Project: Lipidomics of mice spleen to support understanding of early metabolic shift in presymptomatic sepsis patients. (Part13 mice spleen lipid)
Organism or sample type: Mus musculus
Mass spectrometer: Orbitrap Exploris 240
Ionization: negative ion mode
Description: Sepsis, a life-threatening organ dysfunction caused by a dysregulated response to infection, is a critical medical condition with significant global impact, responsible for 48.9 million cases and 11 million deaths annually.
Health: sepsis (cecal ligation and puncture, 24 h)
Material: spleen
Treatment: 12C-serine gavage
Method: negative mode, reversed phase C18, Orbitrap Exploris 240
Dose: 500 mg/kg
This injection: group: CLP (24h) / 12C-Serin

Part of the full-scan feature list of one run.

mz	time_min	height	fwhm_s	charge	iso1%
1138.063	12.09	3.0e5	12	-	-
893.155	12.09	2.4e5	12	1	86
1110.119	12.09	1.2e5	11	-	-
776.559	12.10	9.3e5	13	1	48
1079.188	12.10	6.0e5	12	-	-
1102.088	12.10	3.9e5	11	1	67
1127.169	12.10	3.5e5	11	1	90
966.195	12.10	3.1e5	18	1	94
1092.059	12.10	2.2e5	11	-	-
1136.066	12.10	2.1e5	12	-	-
780.554	12.10	2.0e5	11	-	-
1011.200	12.11	1.1e6	11	-	-
1013.199	12.11	9.3e5	12	1	64
1028.191	12.11	3.8e5	9	-	-
965.195	12.11	3.2e5	19	-	-
1001.171	12.11	2.8e5	11	1	82
726.544	12.11	1.8e5	25	-	-
1100.089	12.12	3.3e5	11	1	85
1003.170	12.12	3.2e5	11	1	70
1031.191	12.12	2.0e5	10	1	59
1090.060	12.12	1.4e5	11	-	-
1139.065	12.13	2.2e5	12	1	88
1093.059	12.13	1.9e5	11	1	78
1137.066	12.13	1.7e5	13	-	-
1091.061	12.14	1.8e5	9	-	-
874.578	12.18	1.5e5	14	-	-
303.939	12.18	1.4e5	117	-	-
808.597	12.20	1.8e5	14	-	-
1025.162	12.23	7.5e5	13	1	90
1198.028	12.25	1.5e5	11	1	64
727.547	12.48	2.1e5	13	-	-
924.650	12.50	1.8e5	13	1	33
857.665	12.52	4.3e5	13	1	21
753.563	12.52	4.2e5	13	-	-
900.594	12.52	1.4e5	26	1	49
1096.106	12.53	1.8e5	10	1	89
985.617	12.53	1.7e5	13	1	59
1094.108	12.53	1.3e5	11	-	-
1036.095	12.54	7.7e5	13	1	71
726.544	12.54	4.3e5	12	-	-
1007.235	12.54	2.4e5	10	1	90
1040.090	12.54	2.2e5	13	1	62
1104.138	12.54	1.5e5	10	1	85
1143.135	12.54	1.4e5	12	-	-
1053.604	12.54	1.3e5	10	1	49
845.629	12.54	1.3e5	12	1	48
752.559	12.55	8.4e5	12	-	-
1025.161	12.55	5.6e5	10	1	103
1064.188	12.55	3.3e5	10	1	83
923.646	12.55	3.2e5	12	-	-
1140.155	12.55	2.0e5	9	-	-
1160.054	12.55	1.3e5	11	-	-
1034.097	12.56	4.7e5	14	1	81
1060.158	12.56	1.5e5	11	-	-
754.566	12.56	1.2e5	12	-	-
1106.138	12.57	1.8e5	10	1	73
1162.053	12.57	1.4e5	13	-	-
1095.108	12.57	1.3e5	9	-	-
1141.145	12.59	2.2e5	12	1	87
829.643	12.59	1.6e5	14	-	-
1161.054	12.61	1.3e5	14	-	-
352.853	12.62	1.2e5	3	-	-
1062.067	12.65	1.4e5	11	-	-
1052.173	12.67	1.5e5	11	1	97
778.574	12.69	1.9e5	13	1	50
304.914	12.70	7.5e5	251	-	-
1085.168	12.73	2.6e5	11	1	49
1105.083	12.75	2.8e5	12	-	-
434.872	12.76	1.3e5	196	-	-
570.847	12.76	1.3e5	125	-	-
1092.058	12.77	7.7e5	11	1	75
893.155	12.77	3.5e5	13	1	80
508.876	12.77	1.5e5	126	-	-
1001.171	12.78	1.1e6	11	1	93
1103.087	12.78	7.7e5	11	1	71
1028.192	12.78	7.2e5	11	1	84
1090.060	12.78	4.8e5	13	-	-
1111.119	12.78	2.5e5	11	-	-
1024.178	12.78	2.1e5	13	-	-
1091.061	12.79	5.3e5	13	-	-
1095.055	12.79	2.8e5	13	1	57
263.889	12.80	1.7e5	148	-	-
924.528	12.81	1.7e5	12	1	49
502.859	12.81	1.3e5	125	-	-
862.557	12.82	2.6e5	13	1	56
205.840	12.84	5.6e5	32	-	-
207.837	12.84	5.2e5	29	-	-
215.868	12.84	4.8e5	21	-	-
239.949	12.84	2.6e5	11	-	-
231.918	12.84	1.8e5	24	-	-
231.932	12.84	1.7e5	4	-	-
352.853	12.84	1.3e5	3	-	-
297.869	12.89	1.2e5	30	-	-
610.541	12.93	3.2e5	13	-	-
611.545	12.97	1.3e5	11	-	-
1038.196	13.02	1.3e5	6	1	80
1001.171	13.04	1.1e6	7	1	83
1092.058	13.04	9.7e5	7	1	65
1090.060	13.04	6.6e5	7	1	91
1024.179	13.04	1.8e5	7	-	-
